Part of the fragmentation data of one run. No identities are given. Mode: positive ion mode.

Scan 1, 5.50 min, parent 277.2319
strong (>30%): 234.9456 223.9369 184.9674 193.1231 152.9559 170.9305 236.9455 240.9110 217.9023 167.0187 198.9317 110.0951 205.0642 270.7230

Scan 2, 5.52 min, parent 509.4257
strong (>30%): 419.1140 235.0956 338.2223 353.4110 175.0402 487.7346 493.5627 101.0761 297.9568 353.8639 246.0695 231.1330 493.2179 143.0123

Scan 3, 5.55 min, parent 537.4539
strong (>30%): 339.2517 369.8018 320.2503 383.4320 235.1293 443.3481 251.1818 518.0505 262.1790 368.1312 276.0410 296.2485 467.4581 490.8738

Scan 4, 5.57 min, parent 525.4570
strong (>30%): 523.4238 328.2861 235.1388 486.3783 104.1042 364.8626 222.1421 429.9656 306.8417 366.0764 413.2437 522.8143 319.0516 361.2750

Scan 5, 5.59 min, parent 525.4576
strong (>30%): 523.4295 304.8608 427.8464 272.1234 437.8213 393.8888 287.9827 499.3948 123.1121 180.0739 125.1321 154.1237 246.0791 310.0257

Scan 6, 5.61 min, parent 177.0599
strong (>30%): 120.9507 174.9761 138.9538 171.0268 115.0553 149.0270 142.0808 154.9872 120.0790 121.0295 118.9302 135.0782 146.0848 134.9464

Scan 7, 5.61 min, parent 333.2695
strong (>30%): 253.2084 253.7130 254.7216
medium (5-30%): 254.2188 325.7550 328.2529 253.7485 144.8892 304.7250 324.2553 219.0584 240.1332 326.2582 324.7537

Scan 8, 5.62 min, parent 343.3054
strong (>30%): 240.2311 184.0509 286.6870 194.0939 215.9587 183.1652 251.9267 130.9443 200.0618 192.9476 266.2779 137.0446 252.9133 105.0218

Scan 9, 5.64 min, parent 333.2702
strong (>30%): 253.2095 254.7173 254.2159 253.7141 311.7559 324.7458
medium (5-30%): 268.8759 122.0609 305.2256 258.9533 272.9643 307.0573 328.8806 325.8126

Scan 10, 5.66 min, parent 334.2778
strong (>30%): 254.2177 253.2102
medium (5-30%): 254.7210 325.7482 255.2211 236.1249 257.2839 325.2413 200.1348 196.0896 239.2170 298.9464 325.7839 252.2108

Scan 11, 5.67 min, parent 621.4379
strong (>30%): 437.1877 247.9210 292.1413 395.3944 318.2939 400.0663 290.1783 500.2883 503.8649 486.3022 442.2795 319.1786 337.0918 548.8783

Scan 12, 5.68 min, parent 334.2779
strong (>30%): 254.2188 253.2096 254.7175
medium (5-30%): 253.7126 255.2205 328.9321 325.7511 326.2529 241.2127 334.2734 254.7553 225.1155 257.0413 223.0114

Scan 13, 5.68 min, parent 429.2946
strong (>30%): 387.2290 241.1147 268.1647 311.2353 135.1174 402.2428 288.8678 219.1672 221.1487 293.2071 157.0803 227.1289 283.1625 214.0266

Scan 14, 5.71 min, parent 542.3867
strong (>30%): 524.3626 236.1454 525.3590 526.3555
medium (5-30%): 540.4672 438.1901 450.3912 123.0657 539.4465 165.1387 290.1517 363.2519 411.9534 240.0932

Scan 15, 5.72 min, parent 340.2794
strong (>30%): 260.7240 260.2173 338.2392 308.3038
medium (5-30%): 259.2120 148.1246 338.2900 251.0872 203.1933 338.7534 254.2128 278.9122 259.7151 261.2280

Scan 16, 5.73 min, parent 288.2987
strong (>30%): 106.0858 182.0988 269.9250 108.0872 221.1019 237.1051 137.1333 121.0998 190.1547 286.2595 147.0777 269.8824 279.3347 128.9864

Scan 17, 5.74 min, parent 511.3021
strong (>30%): 509.2721 253.7119 271.1362 373.9435 250.8320 203.0658 421.2115 173.0842 140.1376 171.0270 414.3811 350.2495 448.8802 315.8952

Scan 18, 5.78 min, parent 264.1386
strong (>30%): 262.2152 261.7087 123.0237 164.9163 205.0786 213.0816 138.1022 99.0059 111.0202 130.9984 248.9441 255.2134 195.0156 246.1820

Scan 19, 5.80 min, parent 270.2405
strong (>30%): 186.1393 268.2147 256.2271 268.7178 172.1415 94.0648 261.2245 137.1241
medium (5-30%): 200.1519 235.8167 193.1459 201.0543 124.0791 134.0810

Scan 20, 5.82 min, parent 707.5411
strong (>30%): 689.5117 147.1116 690.5278 118.0789 353.2432 518.3775 517.3609 499.3636 437.2028 349.3078
medium (5-30%): 459.1819 234.1478 349.1962 359.2386

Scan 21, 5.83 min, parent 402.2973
strong (>30%): 230.1388 286.1987 174.0762
medium (5-30%): 342.2609 231.1400 287.2087 214.2048 147.0271 172.1377 197.0389 98.0695 109.0661 337.2316 109.1014

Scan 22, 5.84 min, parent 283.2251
strong (>30%): 197.1096 225.9014 164.9625 96.0811 196.8937 234.2240 108.0934 268.1654 133.0620 230.0725 128.0590 134.9790 212.0894 219.0705

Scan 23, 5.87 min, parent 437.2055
strong (>30%): 273.8268 308.7794 209.0769 175.0009 194.0944 372.0484 390.1217 419.0004 345.3795 302.9041 324.1876 236.1591 273.0995 349.3486

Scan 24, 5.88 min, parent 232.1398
strong (>30%): 188.0687 160.0781 203.0922
medium (5-30%): 110.8819 175.0957 176.0715 204.0958 166.9623 189.0803 136.0772 201.7660 161.0807 103.0568 202.0828

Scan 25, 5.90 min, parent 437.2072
strong (>30%): 159.0902 217.7997 235.1281 218.0995 289.0060 332.9252 279.1418 308.8705 250.1516 236.1530 314.8384 315.1104 156.0348 360.8512

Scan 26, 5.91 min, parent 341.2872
strong (>30%): 261.2256 260.2204 261.7263 260.7263 338.9533 262.2306
medium (5-30%): 145.1075 140.1494 279.1152 308.1783 262.7307 332.7618 177.0845 259.2120

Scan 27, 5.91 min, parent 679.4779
strong (>30%): 263.2364 437.1805 676.3526 337.2973 399.0647 677.3331 601.4384 370.6600 133.1010 510.7653 677.3711 498.2661 351.1366 614.0875

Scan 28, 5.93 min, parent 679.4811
strong (>30%): 598.2646 252.1575 456.1797 544.9649 263.2358 285.9496 502.8969 341.3263 280.2267 496.2818 500.3293 265.2464 371.2042 676.3281

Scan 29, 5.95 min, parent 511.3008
strong (>30%): 160.0682 509.2677 180.0793 345.1465 237.1726 455.2112 487.3617 497.9773 122.1028 273.9719 295.0237 301.1401 309.0069 340.3564

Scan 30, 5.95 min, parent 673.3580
strong (>30%): 345.1576 235.2150 279.0753 649.7975 217.1892 345.6533 143.0863 397.1902 466.9810 323.9261 377.8950 543.0712 131.0698 436.8933

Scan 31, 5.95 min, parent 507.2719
strong (>30%): 507.2682 505.3212 347.1721 208.9734 217.1892 323.2173 485.2856 485.4084 214.9628 309.2379 381.0471 137.1324 291.1971 308.1538

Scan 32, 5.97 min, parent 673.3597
strong (>30%): 221.1642 447.0274 309.2065 244.0510 195.0909 219.1442 500.0049 518.9395 671.2761 397.2182 185.0382 309.1715 627.3122 437.1848

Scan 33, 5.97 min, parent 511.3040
strong (>30%): 509.2677 443.0010 259.0499 286.2024 209.1059 219.1295 211.0213 164.9216 169.1064 350.2496 106.0382 348.9137 382.8521 259.0883

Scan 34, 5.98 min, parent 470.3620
strong (>30%): 236.1487
medium (5-30%): 184.0750 201.1757 264.1230 308.3461 396.8375 229.0654 265.1332 286.3135 292.9081 453.3449 117.0711 123.1188 145.1052

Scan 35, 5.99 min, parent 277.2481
strong (>30%): 234.9509 275.2224 153.0509 257.9715 179.1458 215.0796 230.0122 213.0558 234.1753 105.0669 142.0360 160.0506 203.1368 213.9340

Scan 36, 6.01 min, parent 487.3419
strong (>30%): 137.1322 131.0903 392.8255 147.1115 113.0955 217.1956 148.1368 233.1864 104.1366 229.0592 124.9919 256.0409 261.1168 221.2203

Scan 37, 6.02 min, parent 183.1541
strong (>30%): 98.9622 152.9545 125.9637 136.9441 121.1105 97.9530 104.9035 116.9653 174.9717
medium (5-30%): 112.0121 116.9416 132.9813 101.9484

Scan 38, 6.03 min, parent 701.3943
strong (>30%): 437.1833 438.1935 438.2788 275.0430 409.1823 626.7574 556.1392 432.8416 163.0632 668.4721 313.1520
medium (5-30%): 372.0707 375.8580 383.2212

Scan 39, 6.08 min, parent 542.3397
strong (>30%): 184.0739 185.0733
medium (5-30%): 290.2537 159.0475 481.2254 369.3316 524.3123 104.1054 187.0007 539.3115 252.1293 293.2385 325.1775 539.4381

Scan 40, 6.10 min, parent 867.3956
strong (>30%): 453.1676
medium (5-30%): 455.1703 454.1691 456.1694 437.1916 699.0374 624.5836 452.4809 772.7119 596.7426 777.1830 286.8628 761.3897 662.7947

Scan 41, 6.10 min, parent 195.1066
strong (>30%): 156.9661 135.0600 138.9584 154.9404
medium (5-30%): 96.0583 121.0276 128.0613 139.0372 116.9315 122.0325 174.9832 95.0540 122.0677 123.0293

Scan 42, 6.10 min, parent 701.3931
strong (>30%): 437.1909
medium (5-30%): 698.0026 438.1958 539.3165 107.9673 557.2114 279.1220 540.9910 560.7595 161.1403 175.1433 608.6157 135.0484 145.0453

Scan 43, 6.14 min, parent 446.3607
strong (>30%): 236.1485
medium (5-30%): 237.1526 428.3260 389.2234 340.7966 315.9089 297.8880 142.1259 384.3400 278.1413 269.0587 369.3960 217.0921 428.2659

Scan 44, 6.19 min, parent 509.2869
strong (>30%): 264.1341 242.2847 289.9148 486.4089 235.2272 413.0008 506.8955 471.6983 219.2179 485.8998 345.2909 152.0676 350.2496 428.8684

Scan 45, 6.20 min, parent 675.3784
strong (>30%): 295.1127 322.2627 163.0661 245.2246 550.2189 147.1406 440.0860 337.2842 401.0354 261.2231 263.2336 573.0612 221.2234 264.2394

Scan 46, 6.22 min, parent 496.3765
strong (>30%): 236.1481 184.0760 478.3546
medium (5-30%): 248.1192 478.3875 333.9430 347.6768 163.0178 272.0941 171.1156 232.0543 311.2573 455.1053 494.3416

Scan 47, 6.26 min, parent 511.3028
strong (>30%): 509.2676 204.1481 242.2803 266.9189 237.0289 149.1368 292.1152 492.4025 496.0966 313.1848 504.8100 234.1146 466.2078 509.4938

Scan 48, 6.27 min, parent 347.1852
strong (>30%): 344.9454 147.0297 313.7063 284.8675 287.8887 337.3380 121.0890 109.0226 136.8354 230.1362 98.0677 228.0603 310.9872 117.0216

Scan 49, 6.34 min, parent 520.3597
strong (>30%): 184.0728 236.1511 104.1052
medium (5-30%): 520.3597 319.1187 458.2387 502.3498 261.0749 319.1614 315.0961 184.1078 209.1286 312.9200 415.2808

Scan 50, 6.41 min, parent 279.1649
strong (>30%): 224.1277 149.0228 225.1301 219.0260 186.9215 261.1390 267.0579 277.1732 189.0801 222.1208 151.0749 277.1266
medium (5-30%): 206.1115 141.0578

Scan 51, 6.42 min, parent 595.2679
strong (>30%): 337.2718 220.0699 317.1447 357.0008 529.2404 282.9786 331.1548 353.1474 434.2509 221.1223 246.9601 299.2190 331.2164 434.4956

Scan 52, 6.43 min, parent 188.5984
strong (>30%): 147.0750 100.9562 165.0868 156.0833 129.0598 138.0697 177.0858 116.9762 168.0777 181.9913 163.9796 148.1029 97.9965 174.9587

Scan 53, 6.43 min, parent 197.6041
strong (>30%): 165.0850 147.0759 156.9719 138.9630 156.0816 123.0547 121.0515 176.9811 186.0887 129.0645 136.0748 174.9716 163.0902 177.0849

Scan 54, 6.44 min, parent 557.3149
strong (>30%): 313.2711 239.2377 109.1034 314.2759 289.1508 554.8500 235.1202 275.2976 472.3205 125.1326 275.2679 293.0917 430.8445 249.1828

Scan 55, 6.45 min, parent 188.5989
strong (>30%): 177.0860 178.9994 156.0839 158.9773 178.0288 119.9723 118.9716 116.9720 144.9662 157.0783 98.9744 155.0618 116.9527 136.9191

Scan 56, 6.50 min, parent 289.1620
strong (>30%): 249.1865 233.1551 162.9446 124.9970
medium (5-30%): 112.9912 184.0754 136.9318 154.9404 234.1561 193.1249 136.9983 205.1074 152.9525 99.0100

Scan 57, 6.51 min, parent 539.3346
strong (>30%): 537.3012 455.2795 439.2838 105.0689 184.0714 483.2556 207.1505 95.0849 488.4830 275.1691 104.1069 260.9755 303.1260 120.9597

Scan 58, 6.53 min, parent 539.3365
strong (>30%): 184.0721 131.0864 455.2742 289.1558 439.2827 535.0349 367.2496 341.1902 486.9089 201.2037 147.1283 478.9617 537.3069 121.1087

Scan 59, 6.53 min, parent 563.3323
strong (>30%): 561.3010 507.2439
medium (5-30%): 104.1080 289.1508 298.1735 264.1648 330.1743 383.2592 303.1950 350.1337 492.3523 180.0792 289.2912 560.8765

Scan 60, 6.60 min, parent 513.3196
strong (>30%): 177.1268 124.9941 368.9796 360.9644 485.9126 497.2622 275.0599 411.0048 130.0849 175.1431 491.4077 150.9406 217.0513 225.1092

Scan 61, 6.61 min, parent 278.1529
strong (>30%): 224.1286 149.0217 168.0297 131.0002
medium (5-30%): 133.0366 233.0678 234.9477 156.0322 198.9431 212.0516 120.0180 170.9619 212.9956 242.9296

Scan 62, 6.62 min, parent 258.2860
strong (>30%): 171.1042 256.2051
medium (5-30%): 172.1065 185.1274 158.0976 138.0415 137.0238 148.9811 204.1421 211.0877 105.0709 236.9458 189.0789 196.0818

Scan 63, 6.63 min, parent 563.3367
strong (>30%): 505.2834 273.1456 293.1771 410.8678 344.9321 263.1599 311.1939 305.1656 127.0430 309.1714 509.2686 533.4437 230.8672 351.1701

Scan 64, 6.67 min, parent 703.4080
strong (>30%): 332.2321 164.9216 291.2413 407.2491 437.3637 502.4288 119.0845 293.1534 594.7507 627.7260 309.1609 321.1311 278.8826 699.4003

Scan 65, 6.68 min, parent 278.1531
strong (>30%): 235.1641 224.0446 199.0612 237.1236 140.9588 165.0085 178.9274 156.0299 167.1502 216.9576 104.1143 105.0710 168.9511 163.8931

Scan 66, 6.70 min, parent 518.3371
strong (>30%): 236.1476 459.2469 433.2894
medium (5-30%): 184.0730 504.3621 104.1083 95.0847 263.2328 133.0986 337.2699 313.2732 161.1501 457.2577 304.9962

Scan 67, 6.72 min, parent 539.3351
strong (>30%): 537.3365 184.0672 293.1729 145.0941 386.0749 294.1556 229.1825 337.1763 105.0708 325.0551 121.0668 235.7430 317.2972 440.2063

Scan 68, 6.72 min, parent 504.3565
strong (>30%): 445.2664
medium (5-30%): 104.1065 446.2698 401.2462 146.9859 423.3173 203.0684 405.0664 504.3601 177.0022 237.1141 251.0808 359.3475 405.2327

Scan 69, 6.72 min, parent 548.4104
strong (>30%): 236.1509 184.0713 237.1606 530.3723
medium (5-30%): 446.7658 128.0769 204.1277 365.2916 499.9996 248.0561 254.1365 460.3078 437.1757 104.1060

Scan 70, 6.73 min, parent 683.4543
strong (>30%): 578.2797 365.1851 396.2225 350.2826 373.1352 589.1470 668.7917 258.2812 282.1456 255.1370 415.0899 461.5085 549.0142 606.7255

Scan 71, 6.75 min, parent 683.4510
strong (>30%): 538.0733 124.0857 295.1364 203.1139 293.1736 300.9294 278.2180 545.3414 163.1194 363.1231 629.7018 650.2033 305.0034 315.1032

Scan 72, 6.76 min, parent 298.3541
strong (>30%): 186.2195 158.1903 212.0981 123.0835 135.0858 217.0282 135.0391 256.2289 189.0311
medium (5-30%): 95.0887 104.1068 231.9147 282.1845 184.0701

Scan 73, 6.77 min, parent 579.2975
strong (>30%): 353.2636
medium (5-30%): 354.2685 293.1714 269.0044 488.7336 422.0371 469.7637 515.3140 252.0218 482.3045 577.3269 421.2933 331.1808 558.7908

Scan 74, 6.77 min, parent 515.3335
strong (>30%): 263.2366 245.2152 261.0783 109.1002 291.1564 147.1164 121.1064 68.0832 165.1670 162.1372 404.0662 132.0995 228.9991 137.1007

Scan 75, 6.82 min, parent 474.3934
strong (>30%): 236.1481
medium (5-30%): 456.3654 457.3723 144.1038 259.1651 237.1537 405.1667 159.0023 281.1884 237.1849 236.0674 441.2724 244.2064 149.0953

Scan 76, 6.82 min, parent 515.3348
strong (>30%): 243.0104 263.2389 121.1027 512.4175 328.9389 245.2191 233.2320 269.1636 413.4700 267.1624 280.1436 204.1194 214.9220 249.1076

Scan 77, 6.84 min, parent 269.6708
strong (>30%): 104.1052 218.8933 243.0378 203.8858 132.0992 238.1017 110.0074 108.0394 251.9346 198.1211 135.9261 127.1055 157.0729 201.0856

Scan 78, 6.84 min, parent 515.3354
strong (>30%): 293.1628 459.2831 509.2315 512.9481 329.2812 179.0681 131.0057 185.0377 186.0489 492.2721 426.8994 145.1024 282.1420 485.2013

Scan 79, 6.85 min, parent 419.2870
strong (>30%): 167.0417 417.1439 208.1423 153.0555 329.2125 333.1751 307.1582 292.1210 285.2328 289.2163 239.1286 309.1945 417.2441 373.2271

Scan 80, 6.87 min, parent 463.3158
strong (>30%): 460.2645 188.1451 337.1517 397.1139 440.6986 135.0249 194.1324 257.0987 461.2300 305.1672 353.1241 193.0746 292.2025 359.2565

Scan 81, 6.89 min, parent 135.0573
strong (>30%): 54.3675 121.0877 120.0844 121.2201

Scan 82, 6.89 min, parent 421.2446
strong (>30%): 419.2755 221.0523
medium (5-30%): 321.1410 293.1396 258.1148 284.8767 186.1169 126.9778 251.1911 359.2267 221.0927 309.1534 322.1254 329.1861

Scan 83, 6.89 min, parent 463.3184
strong (>30%): 419.1726 394.3310 123.0788 427.2493 308.9015 437.1673 261.1551 280.1099 287.0139 337.1469 370.9009 416.1854 281.1735 378.1769

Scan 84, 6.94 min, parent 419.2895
strong (>30%): 392.0221 149.0634 308.1776 219.1408 201.1667 307.1269 363.2211 189.1268 301.9759 309.1975 307.1552 146.9785 179.0149 417.2795

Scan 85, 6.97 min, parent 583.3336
strong (>30%): 339.2881 581.3428 293.1742 580.2961 266.2719 469.2625 248.2566 109.0991 349.0318 289.2198 337.1724 184.0751 210.0476 153.1639

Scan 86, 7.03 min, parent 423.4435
strong (>30%): 140.1478 56.0743 153.0559 280.2605 203.0178 421.2446 252.0694 421.2977 169.0418 375.3037 155.0668 290.1777 345.2171 161.1302

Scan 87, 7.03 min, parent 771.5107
strong (>30%): 419.1788 479.3720 266.1779 292.7039 465.2455 485.3300 558.3773 598.0611 632.7078 767.1398 309.1192 590.7291 550.7890 621.7319

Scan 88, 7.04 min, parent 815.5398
strong (>30%): 375.2382 417.2387 696.5718 184.0730 556.9579 796.8875 264.3205 597.7009 773.4702 519.3253 265.1657 419.1680 751.2474 367.1892

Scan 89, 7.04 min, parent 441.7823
strong (>30%): 403.1880 165.0898 190.1672 384.2672 439.7439 441.7800 279.1454 396.2115 165.1620 255.1566 328.0950 349.1332 114.0905 166.0893

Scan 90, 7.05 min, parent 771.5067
strong (>30%): 319.2227 165.1315 631.7375 375.2415 276.1543 405.2639 377.2614 289.1092 588.2555 452.1640 599.7274 769.5071 235.1391 391.3027

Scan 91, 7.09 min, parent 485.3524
strong (>30%): 301.1297 117.0895 405.9923 395.3079 365.1509 445.2611 280.1200 104.1073 350.2007 399.2114 133.0894 279.1548 401.1739 249.1670

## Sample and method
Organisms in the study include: Acropora, Porites
MS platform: maXis
Preparation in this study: Tissue discs extracted in 70% methanol/30% water; Bruker maXis qTOF, water-acetonitrile gradient with 0.1% formic acid, 0.5 ml/min, positive mode data-dependent MS/MS.
Run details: transect sample: D; material: coral or algae tissue disc; method: maXis qTOF positive mode; extract: 70% methanol; setting: Flint island
Title: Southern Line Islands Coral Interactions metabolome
